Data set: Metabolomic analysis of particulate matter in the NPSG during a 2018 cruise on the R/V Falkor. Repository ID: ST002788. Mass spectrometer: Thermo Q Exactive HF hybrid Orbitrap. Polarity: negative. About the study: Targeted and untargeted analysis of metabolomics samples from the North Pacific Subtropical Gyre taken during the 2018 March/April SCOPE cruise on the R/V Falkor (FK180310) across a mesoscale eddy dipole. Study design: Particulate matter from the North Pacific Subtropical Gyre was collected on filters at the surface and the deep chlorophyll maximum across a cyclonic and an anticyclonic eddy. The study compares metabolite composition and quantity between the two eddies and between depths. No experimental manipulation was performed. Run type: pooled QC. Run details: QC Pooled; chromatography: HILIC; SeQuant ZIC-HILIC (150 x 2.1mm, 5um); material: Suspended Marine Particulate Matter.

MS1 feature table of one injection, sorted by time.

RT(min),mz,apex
2.04,241.108,1.7e5
2.04,303.145,1.5e5
2.05,231.087,3.3e5
2.05,201.077,3.2e5
2.05,335.172,3.0e5
2.05,217.108,2.8e5
2.05,235.119,2.7e5
2.05,219.124,2.4e5
2.05,136.076,2.2e5
2.05,157.086,2.0e5
2.05,227.092,1.9e5
2.05,303.903,1.8e5
2.05,243.087,1.3e5
2.05,139.075,9.9e4
2.05,299.150,9.7e4
2.05,349.187,9.3e4
2.07,118.040,6.0e5
2.07,147.067,3.8e5
2.07,237.124,3.8e5
2.07,291.145,2.9e5
2.07,189.077,2.6e5
2.07,198.078,2.6e5
2.07,187.061,2.4e5
2.07,227.382,2.1e5
2.07,315.145,1.9e5
2.07,119.060,1.8e5
2.07,261.135,1.7e5
2.07,191.093,1.3e5
2.07,286.923,1.1e5
2.07,345.156,9.5e4
2.08,130.040,6.7e5
2.08,171.067,6.5e5
2.08,157.051,6.0e5
2.08,60.870,5.7e5
2.08,159.066,5.6e5
2.08,133.051,4.9e5
2.08,203.092,4.3e5
2.08,245.103,3.1e5
2.08,186.078,3.1e5
2.08,143.070,2.8e5
2.08,173.082,2.5e5
2.08,213.089,2.3e5
2.08,169.086,1.2e5
2.08,161.046,1.2e5
2.08,247.119,1.1e5
2.08,78.918,1.0e5
2.10,101.023,1.6e5
2.10,217.072,1.6e5
2.10,142.962,1.4e5
2.10,199.061,1.1e5
2.12,127.039,3.2e5
2.12,275.114,2.2e5
2.13,68.013,4.7e5
2.13,125.035,1.9e5
2.13,97.040,1.7e5
2.13,205.108,8.3e4
2.15,305.125,1.5e5
2.15,319.140,1.1e5
2.16,124.051,3.0e5
2.16,124.998,1.2e5
2.18,60.870,6.4e5
2.18,590.803,1.2e5
2.18,373.187,1.1e5
2.19,60.957,2.0e5
2.19,515.832,1.4e5
2.19,101.034,1.4e5
2.19,96.008,1.0e5
2.21,161.081,6.1e5
2.21,97.065,3.2e5
2.21,60.979,1.5e5
2.21,109.999,1.3e5
2.22,129.055,5.2e5
2.22,95.024,4.0e5
2.22,162.066,2.7e5
2.22,96.056,2.2e5
2.22,108.019,2.1e5
2.22,121.040,1.5e5
2.22,108.056,1.4e5
2.22,165.077,1.4e5
2.22,133.059,1.4e5
2.22,133.040,1.3e5
2.22,161.046,1.2e5
2.22,245.139,8.5e4
2.24,261.134,1.3e5
2.24,60.016,1.3e5
2.24,286.923,1.2e5
2.24,182.955,1.1e5
2.24,111.044,1.1e5
2.24,176.843,1.1e5
2.24,329.161,9.4e4
2.25,61.027,2.8e5
2.25,134.071,1.8e5
2.25,495.836,1.7e5
2.25,191.093,1.6e5
2.25,168.004,1.4e5
2.25,184.062,1.2e5
2.25,227.092,1.2e5
2.25,293.176,1.0e5
2.25,287.114,9.3e4
2.27,247.119,1.1e5
